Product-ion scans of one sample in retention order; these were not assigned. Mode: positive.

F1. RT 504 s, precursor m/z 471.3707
95.089 5
187.041 7
187.155 2
307.114 5
363.174 5
407.342 3
469.365 13
471.374 100

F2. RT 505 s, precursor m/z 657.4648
227.132 2
309.286 2
641.423 2
654.455 3
655.425 4
655.463 7
657.465 100

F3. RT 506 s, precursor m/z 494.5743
242.282 1
441.228 2
477.346 2
491.327 2
492.369 2
492.561 2
494.576 100

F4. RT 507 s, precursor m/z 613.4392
121.104 2
126.127 2
147.120 2
279.240 2
317.178 10
386.379 3
545.351 2
561.901 2
597.407 2
610.423 6
610.482 3
610.535 3
611.322 2
611.417 33
611.917 20
613.438 100

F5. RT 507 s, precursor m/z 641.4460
117.094 1
125.097 1
137.135 1
175.133 1
305.162 2
313.198 1
505.341 1
630.426 1
637.912 1
638.351 1
638.412 2
638.542 1
638.926 1
639.444 4
641.446 100

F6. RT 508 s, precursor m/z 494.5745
242.289 2
363.179 2
492.373 2
492.411 2
494.574 100

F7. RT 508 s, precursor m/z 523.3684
109.101 9
173.135 6
184.892 9
209.084 12
211.101 13
217.163 10
267.122 11
269.172 6
297.209 10
309.286 9
313.276 13
458.262 9
506.446 24
507.447 25
521.351 35
521.387 30
523.369 100

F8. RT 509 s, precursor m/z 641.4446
117.092 1
125.099 1
175.135 1
186.126 1
227.128 1
305.163 1
331.213 1
389.258 1
447.300 1
505.335 1
563.400 1
621.437 1
637.913 1
638.438 1
639.424 2
641.445 100

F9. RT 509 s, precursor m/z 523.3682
109.102 4
119.089 4
184.893 7
209.084 8
211.096 10
267.128 6
270.321 5
297.205 8
313.280 8
506.444 15
507.446 6
520.282 5
520.376 7
520.597 7
521.356 41
523.368 100

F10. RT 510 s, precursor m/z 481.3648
107.088 6
109.102 7
125.098 8
189.114 6
479.350 12
481.362 100

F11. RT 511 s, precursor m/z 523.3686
184.891 3
211.095 4
270.322 2
297.205 2
298.208 2
313.278 3
506.445 6
507.456 2
521.354 23
521.471 2
523.369 100

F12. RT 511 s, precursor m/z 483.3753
93.072 6
97.103 7
125.098 12
171.107 6
480.438 5
480.558 100
481.364 45
481.560 57
483.374 25

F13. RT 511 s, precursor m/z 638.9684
117.093 63
157.104 27
175.136 58
184.078 26
305.164 26
313.203 28
339.255 33
389.261 31
447.296 58
505.340 36
563.378 32
621.434 33
635.440 80
635.484 47
636.427 44
636.471 48
636.513 59
637.424 100

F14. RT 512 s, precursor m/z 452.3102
184.892 78
435.335 100
449.328 67
450.409 100

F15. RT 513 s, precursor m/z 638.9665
117.092 30
175.135 29
233.177 22
303.144 18
305.164 32
313.197 24
331.213 23
389.260 55
447.297 55
448.314 19
505.342 22
605.413 22
621.429 20
635.435 58
635.482 51
635.915 21
636.448 36
637.442 100

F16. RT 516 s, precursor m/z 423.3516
80.952 33
180.993 36
184.137 32
421.243 30
421.306 39
423.356 100

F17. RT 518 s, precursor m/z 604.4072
101.061 6
200.953 4
279.137 5
365.149 5
601.352 5
601.428 17
602.425 11
604.410 100

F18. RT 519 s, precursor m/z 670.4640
117.094 2
157.106 2
158.966 2
527.393 2
528.385 2
622.026 2
667.382 2
667.448 5
667.520 7
668.448 4
668.520 4
670.466 100

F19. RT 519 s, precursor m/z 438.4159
184.889 3
435.397 4
436.400 82
438.415 100

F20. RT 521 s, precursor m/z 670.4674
99.083 1
117.092 1
157.102 1
226.953 1
331.219 1
389.253 1
447.295 1
505.343 1
622.034 2
667.390 1
667.446 1
667.504 2
668.409 1
668.469 2
668.532 1
668.937 1
670.466 100

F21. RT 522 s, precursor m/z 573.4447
107.089 3
391.363 2
557.462 3
570.402 2
570.456 3
571.376 7
571.416 7
573.443 100

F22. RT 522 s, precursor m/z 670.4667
117.093 1
175.134 1
186.126 1
313.203 1
387.239 1
389.257 1
447.300 1
505.347 1
506.346 1
563.388 1
621.420 1
622.039 1
667.465 1
667.520 1
668.466 1
668.502 1
670.466 100

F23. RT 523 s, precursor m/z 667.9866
117.093 92
157.105 34
175.135 88
186.129 44
313.204 37
387.252 34
389.258 62
447.298 84
505.345 54
563.385 42
621.427 44
622.037 59
664.463 56
664.955 32
665.447 80
665.476 100
665.532 44
666.446 60

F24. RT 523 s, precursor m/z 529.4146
161.135 2
184.891 3
527.362 5
527.404 3
529.415 100

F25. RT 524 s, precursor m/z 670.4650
117.093 1
175.135 1
186.127 1
233.177 1
331.216 1
389.257 1
447.300 1
505.339 1
563.385 1
621.426 1
667.469 1
670.465 100

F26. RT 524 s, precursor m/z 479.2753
462.416 18
463.423 7
477.349 8
479.275 100

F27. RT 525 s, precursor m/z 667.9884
117.092 100
157.100 45
157.126 43
186.126 45
233.178 47
313.201 51
331.215 73
371.245 53
389.254 65
447.302 97
448.300 60
505.340 66
524.512 74
563.383 65
621.429 79
622.040 63
664.480 76
665.477 93

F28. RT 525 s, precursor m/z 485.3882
482.560 7
483.380 6
485.390 100

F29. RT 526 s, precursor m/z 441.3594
90.978 5
147.121 6
438.351 11
438.414 100
438.507 12
439.314 9
439.366 9
439.421 41
439.516 9
441.360 100

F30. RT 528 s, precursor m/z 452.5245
147.124 3
198.081 3
450.365 7
450.417 13
452.525 100

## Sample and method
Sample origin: Homo sapiens
MS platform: impact
Material: feces
Clinical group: healthy
Extract: methanol-water (1:1)
Method: C18 reverse phase, positive ESI, Bruker Maxis Impact
Study: SEED Grants - - Fecal
Repository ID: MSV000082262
